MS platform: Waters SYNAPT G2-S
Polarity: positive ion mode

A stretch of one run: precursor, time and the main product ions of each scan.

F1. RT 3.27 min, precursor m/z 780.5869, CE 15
Strong (above 10% of base peak) | 86.0976, 130.0659, 174.8423, 177.0765, 191.2362, 317.6912, 362.1917, 459.2523, 537.6450, 583.9825, 587.1098, 591.3339, 611.1545, 654.1443, 724.5755, 728.3743, 767.9919, 773.3830, 775.1250, 776.9889, 777.1874, 780.5835

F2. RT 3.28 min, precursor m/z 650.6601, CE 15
Strong (above 10% of base peak) | 84.0451, 110.0714, 157.0635, 159.0913, 199.1822, 244.1354, 324.1452, 363.2181, 407.9816, 434.0888, 516.7560, 538.3909, 542.3341, 560.8870, 587.5836, 601.3281, 603.2875, 623.3985, 629.3253, 643.9893, 646.6769, 648.8672

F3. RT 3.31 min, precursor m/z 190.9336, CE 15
Strong (above 10% of base peak) | 107.0477, 132.9053, 135.0445, 165.0710, 167.0815

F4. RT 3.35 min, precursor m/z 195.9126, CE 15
Strong (above 10% of base peak) | 72.9373, 72.9395, 73.9402, 80.9893, 86.9290, 111.9870, 113.9636, 115.9358, 118.0798, 118.1345, 122.9453, 136.0251, 140.0125, 140.0214, 144.9420, 150.0335, 156.9027, 156.9704, 163.8458, 177.0020, 177.8288, 191.0105

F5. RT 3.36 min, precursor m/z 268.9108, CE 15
Strong (above 10% of base peak) | 97.9691, 112.9583, 115.9630, 118.9456, 132.9041, 138.8717, 139.9995, 141.9965, 142.9185, 155.8593, 165.0733, 166.9319, 168.9086, 180.9245, 185.9280, 198.8608, 204.0214, 227.1578, 238.9990, 251.9100, 262.8503, 266.8607

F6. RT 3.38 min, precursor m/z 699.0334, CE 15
Strong (above 10% of base peak) | 84.0456, 138.0649, 249.0977, 269.2611, 283.7135, 308.1962, 315.1053, 331.6689, 415.6637, 421.8317, 468.2493, 520.1382, 565.0371, 572.0303, 584.3192, 612.5982, 614.6120, 617.7692, 618.9760, 629.6849, 655.2492, 686.3607

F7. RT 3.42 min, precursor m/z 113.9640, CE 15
Strong (above 10% of base peak) | 77.7062

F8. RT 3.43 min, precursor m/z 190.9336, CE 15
Strong (above 10% of base peak) | 56.9648, 77.0379, 100.9334, 104.0477, 132.9028, 135.0472, 156.9647, 164.9034, 165.0728, 175.9221

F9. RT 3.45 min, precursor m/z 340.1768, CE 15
Strong (above 10% of base peak) | 141.0514, 147.9101, 152.9872, 189.1361, 189.8418, 202.8307, 206.9017, 214.8524, 217.2483, 218.8233, 224.8188, 234.9952, 253.8354, 257.0663, 261.8591, 262.8232, 262.8392, 275.2994, 280.8751, 303.2795, 337.2127, 340.1785

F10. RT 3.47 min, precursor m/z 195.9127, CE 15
Strong (above 10% of base peak) | 55.0723, 56.9958, 57.8916, 67.9352, 69.0276, 72.9373, 82.8839, 88.0753, 102.0981, 103.1151, 107.9319, 112.9201, 120.8317, 127.9066, 130.0544, 146.1200, 147.1713, 170.1943, 172.9249, 173.9377, 183.9366, 186.8340

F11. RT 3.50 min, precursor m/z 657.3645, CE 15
Strong (above 10% of base peak) | 166.1004, 286.8400, 349.0688, 355.2011, 361.9286, 369.9021, 524.6209, 543.3021, 657.3604
Weak (below 10%) | 164.9217, 242.8122, 352.0919, 496.6786, 544.2631, 546.0957, 546.3054, 557.7206, 573.6125, 576.2090, 581.6148, 596.2453, 616.0432

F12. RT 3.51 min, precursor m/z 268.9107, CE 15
Strong (above 10% of base peak) | 125.9376, 134.9751, 135.9796, 137.8665, 140.9201, 143.9170, 149.9087, 153.0223, 158.8886, 164.9087, 164.9245, 166.9368, 175.0298, 182.9435, 190.8274, 190.8840, 193.0153, 198.9326, 212.8702, 228.8873, 230.8782, 230.8895

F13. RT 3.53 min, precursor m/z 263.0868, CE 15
Strong (above 10% of base peak) | 91.0512, 117.9587, 119.0687, 124.9576, 132.9060, 133.9103, 133.9176, 139.0029, 146.9171, 150.9145, 151.9220, 156.9923, 164.8697, 169.9346, 184.0107, 194.0733, 196.9203, 204.8648, 205.8689, 209.8715, 215.8685, 229.8396

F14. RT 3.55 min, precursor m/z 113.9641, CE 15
Strong (above 10% of base peak) | 51.9557, 78.0757, 94.0368, 96.0062, 98.8841, 105.0037, 109.8476

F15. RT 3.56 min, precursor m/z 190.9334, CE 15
Strong (above 10% of base peak) | 55.9360, 113.9510, 115.9685, 116.0569, 119.0854, 136.0887, 152.0702, 154.1948

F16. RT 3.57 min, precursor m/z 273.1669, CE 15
Strong (above 10% of base peak) | 121.0480, 131.9032, 133.9131, 136.0401, 146.1329, 147.9149, 148.9089, 155.8598, 168.9222, 172.8593, 177.8735, 178.9787, 191.9131, 193.9121, 199.1203, 219.8978, 259.8384, 273.1670
Weak (below 10%) | 111.8911, 118.0257, 132.8997, 132.9053

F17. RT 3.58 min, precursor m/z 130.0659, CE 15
Strong (above 10% of base peak) | 77.0387

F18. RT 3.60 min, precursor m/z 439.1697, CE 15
Strong (above 10% of base peak) | 403.1973, 439.1696
Weak (below 10%) | 82.8688, 135.0344, 137.9153, 146.1227, 209.7726, 210.0728, 225.8654, 228.7699, 244.2980, 250.2180, 288.6871, 291.2067, 297.0078, 310.1713, 345.8170, 348.2865, 353.2198, 368.6714, 409.1988, 435.9483

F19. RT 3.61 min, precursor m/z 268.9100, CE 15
Strong (above 10% of base peak) | 108.0527, 122.0962, 127.9586, 128.1538, 132.9038, 133.9083, 139.8625, 156.0934, 156.9238, 157.8873, 164.9268, 167.0378, 168.0259, 184.9443, 192.8656, 197.1140, 198.9346, 208.8671, 210.8851, 212.8702, 224.9367, 254.2010

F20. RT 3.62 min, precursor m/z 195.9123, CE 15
Strong (above 10% of base peak) | 55.9246, 72.9367, 96.9633, 108.0522, 113.9635, 118.9220, 129.0721, 135.8447, 136.0481, 138.9477, 138.9645, 139.9617, 174.9017

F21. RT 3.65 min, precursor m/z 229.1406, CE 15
Strong (above 10% of base peak) | 132.9049, 133.9055, 149.9119, 150.9154, 155.8633, 166.9211
Weak (below 10%) | 72.9400, 77.0387, 128.9324, 130.8998, 141.0690, 146.9087, 146.9204, 147.9974, 148.9110, 167.9218, 169.9117, 173.9330, 195.9498, 229.1436

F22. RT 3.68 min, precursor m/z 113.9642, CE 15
Strong (above 10% of base peak) | 58.0686, 59.9997, 73.9305, 74.9941, 75.0444, 88.0515, 96.9717, 100.9346, 107.0448, 109.9965

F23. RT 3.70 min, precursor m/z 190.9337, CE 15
Strong (above 10% of base peak) | 83.0108, 87.9733, 105.9643, 132.9027, 135.0414, 135.0485, 152.9257, 162.8273, 162.9713, 185.1216

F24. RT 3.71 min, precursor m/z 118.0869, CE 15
Strong (above 10% of base peak) | 83.0075

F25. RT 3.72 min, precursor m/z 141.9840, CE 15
Strong (above 10% of base peak) | 59.9300, 70.9565, 99.9642, 100.9552

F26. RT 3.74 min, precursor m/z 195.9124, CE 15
Strong (above 10% of base peak) | 74.0963, 87.0494, 91.1169, 95.9297, 99.9126, 108.1477, 112.9817, 115.9632, 120.9542, 127.0687, 128.0599, 133.0499, 133.1323, 136.9429, 137.8969, 142.8638, 150.1753, 154.1003, 157.0662, 168.1019, 193.2238, 193.8725

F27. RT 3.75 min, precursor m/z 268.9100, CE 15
Strong (above 10% of base peak) | 55.9379, 75.0172, 111.9694, 113.9629, 116.0393, 132.9053, 137.0058, 166.9206, 166.9315, 168.9257, 170.1009, 198.9353, 205.1458, 207.0434, 210.8813, 211.8844, 212.8772, 216.7988, 231.8646, 233.8673, 243.0590, 253.0442

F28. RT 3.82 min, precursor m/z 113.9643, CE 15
Strong (above 10% of base peak) | 79.0547, 83.9173, 84.1108, 99.9431, 113.9650

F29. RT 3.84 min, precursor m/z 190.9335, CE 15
Strong (above 10% of base peak) | 69.8781, 98.9715, 104.9599, 112.9465, 131.8928, 132.9041, 135.0458, 138.9377, 179.0255, 189.0730

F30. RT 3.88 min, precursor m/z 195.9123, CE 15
Strong (above 10% of base peak) | 60.9992, 72.0394, 83.0397, 84.9937, 90.9276, 108.0539, 114.0953, 114.9423, 115.1251, 116.9597, 116.9779, 126.8716, 128.0177, 136.1734, 137.9759, 140.0137, 144.0751, 151.0050, 157.8337, 159.9354, 172.1382, 179.9714

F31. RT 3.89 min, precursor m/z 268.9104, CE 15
Strong (above 10% of base peak) | 53.9887, 79.9628, 132.9727, 135.1165, 139.8649, 140.8718, 141.8728, 151.9887, 155.8602, 168.9287, 171.1826, 172.8655, 201.8683, 208.9565, 209.8642, 210.8801, 217.1160, 226.9241, 228.8939, 229.0923, 232.8688, 244.9105

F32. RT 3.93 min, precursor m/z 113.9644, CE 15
Strong (above 10% of base peak) | 72.9777, 74.0792, 81.0889, 83.9353, 90.0912, 99.8907, 104.9495
Weak (below 10%) | 86.0935

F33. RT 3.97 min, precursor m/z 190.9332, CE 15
Strong (above 10% of base peak) | 107.0507, 109.0745, 112.9570, 118.9221, 131.1491, 132.9059, 135.0436, 168.9271, 178.0681

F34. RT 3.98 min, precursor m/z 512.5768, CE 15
Strong (above 10% of base peak) | 68.0505, 93.0463, 110.0716, 156.0734, 185.1668, 205.1012, 244.8897, 257.0633, 300.7521, 324.7707, 356.1594, 381.2621, 390.9782, 423.7566, 424.7336, 433.9746, 451.7787, 453.2223, 459.2317, 469.3530, 489.1756, 512.5743

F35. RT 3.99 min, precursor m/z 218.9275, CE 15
Strong (above 10% of base peak) | 60.9872, 73.0138, 112.9920, 115.0549, 118.9205, 128.0625, 132.9062, 133.9122, 136.9297, 136.9438, 138.9672, 143.0868, 150.9194, 159.9028, 181.9854, 196.9213, 204.0904

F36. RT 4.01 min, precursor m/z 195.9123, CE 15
Strong (above 10% of base peak) | 50.9422, 51.0037, 54.0631, 62.0473, 67.9335, 95.0980, 104.8821, 111.9629, 115.8756, 120.9529, 136.9135, 136.9314, 138.9518, 138.9644, 146.9997, 154.9088, 158.2053, 158.9411, 161.1146, 166.1883, 176.0548, 179.0881

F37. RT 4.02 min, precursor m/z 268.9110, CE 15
Strong (above 10% of base peak) | 55.0560, 114.9754, 132.9006, 150.9235, 155.8441, 158.8970, 160.8825, 167.9188, 168.9256, 170.8941, 184.1115, 184.9250, 184.9456, 186.8678, 192.8726, 192.9460, 198.9291, 211.8817, 216.8201, 220.8710, 231.0416, 262.8799

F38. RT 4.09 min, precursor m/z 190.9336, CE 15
Strong (above 10% of base peak) | 78.0441, 107.0473, 135.0455, 150.9187

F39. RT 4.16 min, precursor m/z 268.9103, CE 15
Strong (above 10% of base peak) | 107.9908, 113.9652, 130.9397, 132.9038, 139.8695, 141.9036, 149.0972, 149.9047, 155.8572, 155.8645, 167.2073, 169.8701, 180.9256, 193.8784, 201.7979, 202.8601, 209.9181, 214.0100, 226.8877, 234.9493, 234.9614, 249.0890

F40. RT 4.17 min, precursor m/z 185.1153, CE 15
Strong (above 10% of base peak) | 80.2231, 118.0775

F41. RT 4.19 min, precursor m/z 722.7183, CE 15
Strong (above 10% of base peak) | 195.1125, 212.1085, 262.0003, 328.1139, 328.1298, 335.1980, 345.2075, 484.3036, 503.5857, 574.3179, 575.7213, 612.8795, 632.0054, 643.7249, 646.0367, 688.3514, 697.7001, 698.0403, 699.0530, 699.3759, 699.7183, 722.7204

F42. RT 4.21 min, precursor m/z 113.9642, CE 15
Strong (above 10% of base peak) | 60.9020, 68.9277, 71.0836, 72.0742, 80.0558, 84.9636, 88.9182, 90.8729, 105.8840

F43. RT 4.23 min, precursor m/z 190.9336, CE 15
Strong (above 10% of base peak) | 98.0686, 104.9406, 107.0489, 132.9703, 176.0002, 188.8512

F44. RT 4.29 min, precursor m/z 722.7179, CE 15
Strong (above 10% of base peak) | 71.0781, 118.9197, 206.9071, 278.9780, 310.9146, 311.0829, 369.0899, 373.8201, 383.2515, 439.8723, 559.7920, 585.9164, 597.6840, 605.8106, 631.3314, 638.1830, 655.3651, 683.0372, 699.3755, 700.0342, 707.7036, 722.7162

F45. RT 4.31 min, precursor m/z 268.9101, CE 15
Strong (above 10% of base peak) | 84.9601, 93.0716, 133.9124, 140.8664, 142.0324, 148.9213, 154.0732, 157.1019, 158.9275, 160.8824, 178.8708, 188.8479, 189.9444, 198.8338, 208.8848, 210.8816, 212.8703, 212.8852, 213.1127, 214.7608, 227.0380, 228.8920

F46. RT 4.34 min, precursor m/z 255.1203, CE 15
Strong (above 10% of base peak) | 74.9359, 77.0141, 94.1071, 110.1043, 115.9663, 132.9032, 139.8651, 139.8885, 168.9286, 171.8533, 174.8656, 176.9846, 183.0396, 187.8701, 190.1326, 196.2045, 198.9303, 199.0804, 233.0126, 242.0123, 245.1818, 252.0516

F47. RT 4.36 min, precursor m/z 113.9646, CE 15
Strong (above 10% of base peak) | 111.5890

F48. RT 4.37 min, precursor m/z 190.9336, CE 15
Strong (above 10% of base peak) | 77.0391, 82.0138, 107.0503, 132.9059, 134.9028, 135.0456, 152.9037

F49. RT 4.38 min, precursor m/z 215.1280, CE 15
Strong (above 10% of base peak) | 72.9365, 96.9649, 100.9363, 107.0846, 112.9931, 115.0571, 118.9210, 121.0635, 132.9416, 136.9302, 137.0645, 141.9608, 150.9170, 160.0190, 168.1030, 175.9916

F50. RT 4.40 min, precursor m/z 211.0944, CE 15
Strong (above 10% of base peak) | 59.9760, 92.9633, 97.0304, 106.1411, 111.9280, 113.1151, 125.8436, 127.0975, 129.1653, 144.0496, 147.0399, 148.9268, 149.9681, 151.1384, 152.0412, 163.0441, 165.8576, 183.9559, 186.9774, 190.7903, 197.1678, 204.8607

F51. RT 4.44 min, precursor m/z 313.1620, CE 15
Strong (above 10% of base peak) | 60.9586, 81.0709, 136.0501, 153.0248, 155.0840, 162.0547, 163.0438, 164.0134, 166.0076, 179.0359, 182.9508, 189.0431, 191.0348, 191.0422, 199.0562, 207.8779, 209.0514, 227.0579, 229.8810, 232.0523, 313.1577, 313.1657

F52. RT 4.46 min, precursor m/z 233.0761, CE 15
Strong (above 10% of base peak) | 70.9436, 81.9503, 91.0557, 97.9694, 109.9935, 119.0327, 132.9029, 132.9074, 134.8953, 134.9109, 150.9147, 151.9830, 173.9323, 177.0572, 191.0406, 192.9340, 210.8421, 233.0778
Weak (below 10%) | 131.9092, 152.9029, 153.0266, 191.9419

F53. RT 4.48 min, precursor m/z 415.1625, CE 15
Strong (above 10% of base peak) | 66.9422, 113.0519, 142.9561, 153.0246, 191.0350, 209.0488, 210.0533, 227.0589, 248.8286, 249.8319, 255.7854, 305.9836, 307.2079, 319.0444, 335.1225, 361.1815, 399.3804, 406.8877
Weak (below 10%) | 110.9774, 161.0296, 228.0604, 241.1961

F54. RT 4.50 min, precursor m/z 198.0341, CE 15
Strong (above 10% of base peak) | 96.9601, 103.0557, 116.9308, 117.9332, 117.9374, 120.9543, 129.9028, 138.9659, 158.9706, 177.9715, 182.0946

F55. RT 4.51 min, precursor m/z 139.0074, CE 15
Strong (above 10% of base peak) | 98.9607, 100.9574, 115.0549, 116.9711

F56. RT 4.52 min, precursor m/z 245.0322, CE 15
Strong (above 10% of base peak) | 109.0377, 121.0323, 130.9088, 133.1042, 145.0227, 147.9109, 148.9158, 148.9225, 149.9106, 151.9238, 165.9239, 167.9199, 183.8244, 188.8738, 188.9398, 198.9290, 204.8776

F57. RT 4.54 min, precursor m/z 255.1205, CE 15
Strong (above 10% of base peak) | 51.9439, 63.0570, 69.0530, 128.8822, 133.9106, 139.1038, 139.8634, 149.9068, 155.8586, 158.9005, 168.0833, 171.8499, 171.8576, 176.0583, 178.9105, 178.9630, 183.1834, 198.9303, 217.8960, 230.8194, 231.9541, 248.7652

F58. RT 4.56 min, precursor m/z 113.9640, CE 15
Strong (above 10% of base peak) | 86.7844, 91.0539, 91.2859, 91.3793, 100.1421

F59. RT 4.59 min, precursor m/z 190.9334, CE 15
Strong (above 10% of base peak) | 86.0468, 89.0365, 93.0600, 107.0495, 113.9610, 115.9686, 132.9078, 135.0445, 147.9463, 168.9245

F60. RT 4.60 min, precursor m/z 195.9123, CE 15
Strong (above 10% of base peak) | 64.0089, 72.9382, 113.9628, 118.9213, 127.9049, 134.8931, 156.9759, 194.0733
